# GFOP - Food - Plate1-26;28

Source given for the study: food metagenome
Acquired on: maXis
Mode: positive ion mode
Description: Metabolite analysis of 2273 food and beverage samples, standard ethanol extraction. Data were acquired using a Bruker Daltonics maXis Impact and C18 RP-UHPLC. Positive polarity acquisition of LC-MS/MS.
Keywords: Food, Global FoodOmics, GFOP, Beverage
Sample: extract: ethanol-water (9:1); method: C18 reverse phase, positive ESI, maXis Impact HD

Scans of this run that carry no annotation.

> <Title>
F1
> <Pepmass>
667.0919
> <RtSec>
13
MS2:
[90.977 12]
[158.965 31]
[216.923 16]
[218.921 5]
[226.952 100]
[294.940 5]
[352.898 5]
[362.926 18]
[420.884 5]
[430.914 14]
[622.030 75]
[623.028 10]
END

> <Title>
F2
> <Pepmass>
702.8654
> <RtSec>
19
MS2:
[90.978 6]
[135.003 5]
[158.965 21]
[226.953 100]
[270.977 4]
[294.941 5]
[362.927 18]
[430.914 9]
END

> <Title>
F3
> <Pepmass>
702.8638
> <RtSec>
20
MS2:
[90.977 5]
[158.965 20]
[226.952 100]
[294.940 5]
[362.927 19]
[430.915 9]
END

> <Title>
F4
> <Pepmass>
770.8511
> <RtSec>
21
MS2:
[158.964 15]
[226.952 100]
[294.939 7]
[362.927 29]
[430.915 23]
[498.902 6]
END

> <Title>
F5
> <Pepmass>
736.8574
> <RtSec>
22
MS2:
[90.977 7]
[158.965 23]
[226.952 100]
[294.939 8]
[362.927 34]
[430.914 28]
[498.902 8]
[566.890 8]
[634.874 4]
[644.011 11]
END

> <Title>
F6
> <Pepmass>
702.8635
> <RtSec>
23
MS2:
[90.977 5]
[158.964 23]
[226.952 100]
[294.939 5]
[362.928 20]
[430.914 10]
END

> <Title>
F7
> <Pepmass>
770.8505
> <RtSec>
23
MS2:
[90.977 5]
[158.965 16]
[226.952 100]
[294.939 8]
[362.927 32]
[430.914 22]
[498.902 6]
END

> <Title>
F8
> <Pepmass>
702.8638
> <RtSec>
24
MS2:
[90.977 6]
[158.964 22]
[226.952 100]
[227.956 4]
[294.940 5]
[362.927 18]
[430.915 10]
END

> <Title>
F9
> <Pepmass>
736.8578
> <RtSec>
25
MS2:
[90.978 9]
[158.965 20]
[226.952 100]
[294.940 9]
[362.926 33]
[430.915 34]
[498.902 9]
[566.890 9]
[634.877 4]
[644.011 14]
END

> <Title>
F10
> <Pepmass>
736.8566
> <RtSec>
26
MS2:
[90.978 8]
[158.965 25]
[226.952 100]
[294.940 8]
[362.926 33]
[430.915 28]
[498.902 7]
[566.890 5]
[644.011 14]
END

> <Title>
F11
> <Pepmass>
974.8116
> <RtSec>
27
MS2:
[90.977 7]
[158.964 20]
[226.952 100]
[294.940 10]
[362.927 56]
[430.914 74]
[431.919 5]
[498.902 24]
[566.890 24]
[634.877 14]
[702.861 14]
[770.851 10]
[838.841 7]
[906.825 5]
END

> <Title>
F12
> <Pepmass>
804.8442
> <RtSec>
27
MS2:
[90.976 6]
[158.965 26]
[226.952 100]
[227.955 5]
[294.940 10]
[362.927 41]
[430.913 45]
[498.902 14]
[566.892 11]
[634.874 7]
[702.865 6]
END

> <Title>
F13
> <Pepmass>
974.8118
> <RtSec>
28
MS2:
[90.977 7]
[158.964 18]
[226.952 100]
[294.939 10]
[362.927 51]
[430.914 62]
[431.920 4]
[498.902 21]
[566.890 22]
[634.875 12]
[702.861 13]
[770.851 9]
[838.837 6]
[906.824 4]
END

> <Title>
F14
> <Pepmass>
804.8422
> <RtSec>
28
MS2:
[90.977 7]
[158.964 21]
[226.952 100]
[294.940 10]
[362.927 41]
[430.914 42]
[498.899 14]
[566.891 13]
[634.876 7]
[702.861 6]
[770.850 5]
END

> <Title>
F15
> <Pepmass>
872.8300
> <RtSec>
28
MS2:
[90.977 7]
[158.964 24]
[226.952 100]
[294.940 10]
[296.992 4]
[362.927 39]
[430.915 51]
[498.901 17]
[566.887 18]
[634.875 11]
[702.863 11]
[770.843 6]
[838.837 5]
END

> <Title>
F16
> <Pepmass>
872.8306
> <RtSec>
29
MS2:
[90.978 9]
[158.965 22]
[226.952 100]
[294.940 10]
[296.991 4]
[362.926 46]
[430.914 61]
[498.902 23]
[566.886 20]
[634.874 15]
[702.861 14]
[770.849 7]
[838.826 5]
END

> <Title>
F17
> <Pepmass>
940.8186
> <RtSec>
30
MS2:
[90.977 4]
[158.965 27]
[226.952 100]
[227.957 4]
[294.937 8]
[296.995 6]
[362.927 47]
[430.915 55]
[498.903 26]
[566.886 27]
[634.875 16]
[702.861 16]
[770.850 10]
[838.838 6]
[906.828 7]
END

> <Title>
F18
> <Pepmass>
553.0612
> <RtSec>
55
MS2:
[164.920 4]
[345.076 4]
[349.179 6]
[401.025 3]
[433.113 24]
[434.117 4]
[435.117 4]
[451.120 4]
[473.100 5]
[553.060 100]
END

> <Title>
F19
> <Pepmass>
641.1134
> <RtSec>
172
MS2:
[142.942 3]
[271.057 4]
[521.165 13]
[539.176 3]
[541.174 3]
[641.114 100]
END

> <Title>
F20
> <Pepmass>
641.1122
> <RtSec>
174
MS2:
[521.166 15]
[522.174 3]
[641.112 100]
END

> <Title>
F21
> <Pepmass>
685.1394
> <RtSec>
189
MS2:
[565.188 12]
[585.206 4]
[685.139 100]
END

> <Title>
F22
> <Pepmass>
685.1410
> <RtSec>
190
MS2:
[565.194 6]
[583.202 3]
[585.202 5]
[622.029 3]
[685.138 100]
END

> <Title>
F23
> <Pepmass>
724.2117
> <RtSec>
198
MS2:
[525.289 5]
[609.212 5]
[627.228 100]
[628.227 24]
[629.232 16]
END

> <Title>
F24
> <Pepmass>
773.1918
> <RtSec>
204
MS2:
[653.255 2]
[654.259 2]
[671.230 2]
[672.259 3]
[673.257 4]
[674.259 2]
[773.192 100]
END

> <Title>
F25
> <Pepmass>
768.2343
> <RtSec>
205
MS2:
[571.323 4]
[653.243 5]
[671.253 100]
[672.253 32]
[673.257 8]
END

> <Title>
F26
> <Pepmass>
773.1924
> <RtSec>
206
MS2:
[673.261 5]
[773.193 100]
END

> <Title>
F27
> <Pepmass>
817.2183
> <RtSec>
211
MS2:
[644.010 5]
[716.286 9]
[717.288 5]
[817.217 100]
END

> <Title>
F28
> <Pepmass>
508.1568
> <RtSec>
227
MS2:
[448.179 5]
[448.680 5]
[449.201 26]
[457.186 100]
[457.689 64]
[458.192 21]
[458.696 9]
[508.156 63]
END

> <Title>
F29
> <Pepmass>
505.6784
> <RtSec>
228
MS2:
[406.219 100]
[406.719 58]
[407.221 14]
[449.201 15]
[450.198 5]
[457.184 56]
[457.688 37]
[458.186 13]
[458.694 10]
END

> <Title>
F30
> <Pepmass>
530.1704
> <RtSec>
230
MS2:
[470.192 7]
[479.200 100]
[479.703 67]
[480.201 30]
[480.703 8]
[530.171 96]
END

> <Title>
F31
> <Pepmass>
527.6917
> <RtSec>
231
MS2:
[428.231 100]
[428.734 54]
[429.229 16]
[470.191 10]
[479.199 91]
[479.704 32]
[480.202 17]
END

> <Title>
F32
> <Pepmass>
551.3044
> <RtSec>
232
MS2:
[287.148 100]
[288.151 18]
[501.212 13]
[501.715 5]
[502.211 4]
END

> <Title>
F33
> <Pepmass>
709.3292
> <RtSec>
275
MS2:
[85.029 21]
[127.039 34]
[145.050 100]
[146.055 10]
[163.059 12]
[198.969 11]
[216.980 19]
[277.001 50]
[319.013 11]
[336.116 11]
[347.114 22]
[365.124 17]
[379.036 25]
[407.137 64]
[408.140 15]
[449.147 17]
[477.233 24]
[482.209 18]
[491.158 20]
[509.168 79]
[510.172 16]
[707.391 65]
END

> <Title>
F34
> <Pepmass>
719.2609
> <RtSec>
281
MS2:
[186.971 19]
[198.971 26]
[216.979 43]
[234.991 67]
[277.001 59]
[287.097 12]
[289.001 22]
[301.002 13]
[347.116 100]
[348.121 17]
[365.126 50]
[366.131 13]
[379.035 17]
[407.138 26]
[427.071 23]
[445.082 36]
[449.151 13]
[509.170 35]
[557.210 37]
[558.205 12]
[589.125 12]
[719.265 20]
END

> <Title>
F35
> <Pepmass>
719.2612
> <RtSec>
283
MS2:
[186.969 13]
[198.969 13]
[216.980 25]
[234.990 59]
[252.999 11]
[277.001 100]
[289.001 34]
[295.012 8]
[301.000 23]
[314.948 10]
[332.958 11]
[347.116 57]
[348.121 12]
[365.126 16]
[379.030 24]
[407.140 10]
[427.074 29]
[445.085 32]
[509.167 32]
[510.172 8]
[557.209 15]
[719.259 15]
END

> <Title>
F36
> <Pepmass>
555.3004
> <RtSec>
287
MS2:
[120.957 96]
[138.968 11]
[289.145 100]
[290.148 14]
[291.146 5]
[307.156 6]
END

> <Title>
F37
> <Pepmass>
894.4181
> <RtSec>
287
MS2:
[113.964 8]
[131.974 6]
[193.921 17]
[209.936 7]
[211.932 100]
[212.933 6]
[213.930 5]
[229.942 71]
[259.137 7]
[277.147 5]
[300.163 6]
[309.900 7]
[339.093 14]
[357.104 10]
[362.109 7]
[375.115 12]
[380.120 15]
[398.131 17]
[525.293 5]
END

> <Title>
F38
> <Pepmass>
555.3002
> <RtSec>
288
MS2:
[120.957 86]
[122.954 5]
[138.968 13]
[289.145 100]
[290.149 13]
[291.143 5]
[307.155 4]
END

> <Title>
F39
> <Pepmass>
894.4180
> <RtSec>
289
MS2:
[113.964 6]
[131.975 5]
[193.921 15]
[209.936 6]
[211.932 100]
[212.934 5]
[213.928 5]
[227.947 5]
[229.942 67]
[230.943 5]
[259.137 6]
[300.162 6]
[309.899 6]
[339.093 14]
[357.104 7]
[362.110 7]
[375.115 13]
[380.119 14]
[398.131 17]
END

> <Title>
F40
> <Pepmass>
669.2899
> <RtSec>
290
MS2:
[113.964 32]
[131.974 27]
[193.921 19]
[209.936 6]
[211.931 100]
[213.927 8]
[229.942 61]
[241.123 7]
[259.137 27]
[277.147 34]
[300.162 27]
[339.091 7]
[347.096 24]
[357.104 13]
[362.109 6]
[375.112 23]
[380.121 25]
[381.122 7]
[398.129 33]
[399.136 7]
[403.133 7]
[667.316 8]
END

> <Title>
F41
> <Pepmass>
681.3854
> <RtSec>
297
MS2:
[247.044 100]
[248.045 12]
[249.041 8]
[265.054 90]
[266.055 12]
[267.051 7]
[283.065 5]
[345.011 79]
[346.013 11]
[347.008 9]
[433.242 10]
[513.198 14]
[514.200 4]
END

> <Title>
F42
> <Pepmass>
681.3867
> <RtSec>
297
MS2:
[247.044 100]
[248.046 13]
[249.041 8]
[265.054 91]
[266.056 12]
[267.052 8]
[283.064 5]
[345.011 66]
[346.013 10]
[347.008 9]
[433.242 9]
[513.198 12]
END

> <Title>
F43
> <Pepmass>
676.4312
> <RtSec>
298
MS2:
[85.103 4]
[95.016 4]
[163.115 14]
[164.985 4]
[169.196 4]
[242.088 10]
[243.074 13]
[247.044 100]
[261.082 6]
[265.054 89]
[283.066 6]
[333.174 5]
[345.011 70]
[357.166 4]
[428.287 5]
[433.241 8]
[513.199 11]
[676.430 7]
END

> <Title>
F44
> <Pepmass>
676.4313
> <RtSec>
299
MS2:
[95.016 4]
[163.114 13]
[164.984 8]
[242.089 9]
[243.073 11]
[247.044 100]
[261.082 6]
[265.054 96]
[283.066 6]
[333.173 6]
[345.010 61]
[433.240 8]
[513.199 10]
[676.429 6]
END

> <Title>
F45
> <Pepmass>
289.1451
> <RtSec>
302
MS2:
[127.112 25]
[184.170 100]
[185.174 16]
END

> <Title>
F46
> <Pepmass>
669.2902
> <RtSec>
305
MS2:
[113.964 21]
[131.975 20]
[193.921 14]
[209.935 5]
[211.931 68]
[212.932 4]
[213.929 5]
[229.942 45]
[259.135 18]
[277.147 20]
[300.164 21]
[339.092 7]
[347.094 7]
[357.106 8]
[362.110 4]
[375.113 17]
[380.119 19]
[398.130 28]
[399.131 5]
[403.137 6]
[505.261 7]
[667.316 100]
END

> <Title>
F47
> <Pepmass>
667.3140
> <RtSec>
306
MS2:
[113.964 18]
[131.974 12]
[193.922 12]
[209.936 4]
[211.932 53]
[229.942 36]
[241.125 4]
[259.136 16]
[277.146 14]
[295.158 3]
[300.163 18]
[339.093 5]
[347.094 5]
[357.106 6]
[362.112 4]
[375.114 13]
[380.120 17]
[398.129 24]
[403.139 4]
[505.266 5]
[509.145 5]
[667.314 100]
END

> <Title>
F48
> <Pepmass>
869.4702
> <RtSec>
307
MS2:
[123.003 14]
[137.019 18]
[141.013 14]
[165.014 15]
[177.015 14]
[187.018 60]
[189.014 76]
[199.981 27]
[205.029 42]
[207.025 100]
[218.975 13]
[225.035 62]
[247.129 12]
[249.145 28]
[253.139 37]
[266.975 13]
[277.140 16]
[302.996 13]
[319.151 31]
[337.161 44]
[355.172 48]
[435.162 12]
END

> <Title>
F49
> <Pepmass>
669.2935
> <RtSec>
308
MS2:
[113.963 38]
[131.974 30]
[135.024 17]
[137.020 11]
[153.033 11]
[155.029 38]
[193.922 30]
[211.931 100]
[214.980 20]
[229.942 63]
[232.992 33]
[251.002 15]
[259.136 29]
[277.147 35]
[300.161 29]
[357.104 11]
[362.109 9]
[375.115 27]
[380.120 35]
[398.131 41]
[399.136 10]
[667.315 67]
END

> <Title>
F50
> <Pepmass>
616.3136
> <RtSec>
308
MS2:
[102.013 4]
[104.009 8]
[120.024 13]
[122.020 39]
[145.051 7]
[181.970 36]
[183.966 18]
[197.991 4]
[199.981 100]
[201.977 85]
[219.987 32]
[261.928 10]
[279.937 24]
[281.880 8]
[297.948 7]
[347.097 5]
[540.007 9]
[558.013 4]
END

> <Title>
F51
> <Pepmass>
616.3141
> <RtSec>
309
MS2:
[120.024 6]
[122.020 17]
[161.969 5]
[179.981 43]
[180.983 7]
[181.974 14]
[183.965 8]
[197.992 100]
[198.993 17]
[199.983 50]
[201.976 32]
[219.986 9]
[279.938 8]
[281.881 6]
[343.163 13]
[344.164 4]
[347.096 6]
[366.180 4]
[477.989 5]
[540.007 15]
[558.017 7]
END

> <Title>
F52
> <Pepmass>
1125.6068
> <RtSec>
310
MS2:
[156.965 24]
[169.196 17]
[174.976 100]
[175.977 12]
[176.974 11]
[179.981 11]
[197.992 42]
[236.923 6]
[254.933 60]
[255.934 7]
[256.931 7]
[272.944 42]
[277.950 10]
[334.888 7]
[343.164 84]
[344.166 19]
[345.164 9]
[352.901 24]
[366.179 6]
[423.123 13]
[441.130 10]
[511.353 9]
END

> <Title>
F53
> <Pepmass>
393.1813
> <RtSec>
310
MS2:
[102.022 6]
[104.009 16]
[120.033 8]
[122.019 100]
[123.023 4]
[176.972 11]
[179.979 5]
[181.979 20]
[183.965 7]
[197.994 16]
[198.993 11]
[199.990 29]
[201.977 29]
[219.986 9]
[227.187 4]
[309.144 5]
[343.164 5]
[344.170 9]
[345.164 39]
[346.162 9]
END

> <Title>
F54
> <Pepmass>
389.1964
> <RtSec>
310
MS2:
[82.014 9]
[95.019 16]
[100.025 19]
[118.036 14]
[122.020 8]
[156.965 9]
[161.971 9]
[174.977 29]
[179.981 47]
[181.981 8]
[197.993 100]
[198.992 16]
[199.990 20]
[209.175 9]
[289.132 8]
[307.143 18]
[325.154 23]
[343.165 100]
[344.167 30]
[345.162 23]
[361.174 9]
[366.179 8]
END

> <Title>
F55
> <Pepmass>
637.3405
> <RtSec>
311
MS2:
[161.971 6]
[179.982 39]
[180.983 7]
[181.979 7]
[197.992 100]
[198.993 16]
[199.990 19]
[343.165 35]
[344.167 9]
[345.163 7]
[366.180 21]
[367.183 6]
[368.178 4]
END

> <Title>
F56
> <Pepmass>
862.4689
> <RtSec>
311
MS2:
[156.966 17]
[174.976 51]
[175.977 7]
[176.974 9]
[179.982 35]
[180.983 6]
[181.979 6]
[197.992 100]
[198.993 15]
[199.990 18]
[254.933 15]
[272.944 8]
[277.950 6]
[343.165 36]
[344.166 9]
[345.163 8]
[366.181 9]
[511.353 9]
END

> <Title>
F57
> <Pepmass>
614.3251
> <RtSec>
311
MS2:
[161.971 5]
[179.982 39]
[180.983 6]
[181.978 7]
[197.992 100]
[198.993 15]
[199.989 18]
[343.163 11]
END

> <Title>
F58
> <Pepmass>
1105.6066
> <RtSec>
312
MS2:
[156.966 21]
[169.196 14]
[174.976 100]
[175.977 13]
[176.973 17]
[236.922 6]
[254.932 67]
[255.935 9]
[256.930 14]
[272.943 43]
[274.941 9]
[325.153 7]
[334.889 8]
[343.165 94]
[344.167 23]
[345.163 17]
[352.900 19]
[423.123 8]
[441.131 7]
[445.105 6]
[511.354 6]
[613.290 7]
END

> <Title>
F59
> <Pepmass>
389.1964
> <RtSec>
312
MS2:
[82.014 9]
[95.019 15]
[100.025 19]
[118.035 16]
[156.965 9]
[161.971 9]
[174.976 31]
[179.982 42]
[180.983 7]
[197.992 100]
[198.993 16]
[199.990 18]
[227.186 9]
[245.197 7]
[289.132 11]
[307.143 15]
[325.154 19]
[343.164 97]
[344.166 26]
[345.163 21]
[361.174 8]
[366.179 8]
END

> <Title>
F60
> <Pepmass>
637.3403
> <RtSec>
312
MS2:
[161.971 5]
[179.982 41]
[180.983 6]
[181.979 7]
[197.992 100]
[198.993 16]
[199.990 17]
[325.154 5]
[343.164 35]
[344.166 10]
[345.163 7]
[366.180 21]
[367.183 6]
[368.179 4]
END

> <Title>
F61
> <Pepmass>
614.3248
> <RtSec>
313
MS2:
[161.971 6]
[179.981 37]
[180.982 6]
[181.979 7]
[197.992 100]
[198.993 15]
[199.990 17]
[343.164 12]
[366.179 5]
END

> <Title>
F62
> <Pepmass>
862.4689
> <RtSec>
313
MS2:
[156.966 17]
[174.976 53]
[175.977 8]
[176.974 10]
[179.982 38]
[180.983 6]
[181.979 7]
[197.992 100]
[198.993 16]
[199.990 18]
[254.933 15]
[272.944 9]
[277.949 7]
[343.164 36]
[344.166 10]
[345.163 7]
[366.180 10]
[511.353 9]
END

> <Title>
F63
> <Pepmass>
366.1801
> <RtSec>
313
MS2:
[82.015 13]
[95.020 13]
[100.024 26]
[118.036 26]
[156.965 13]
[161.971 9]
[174.975 32]
[179.982 44]
[181.981 9]
[197.992 100]
[198.993 17]
[199.988 17]
[209.177 7]
[227.185 10]
[255.982 9]
[289.132 14]
[307.140 12]
[325.156 17]
[343.164 91]
[344.164 19]
[345.165 15]
[361.177 7]
END
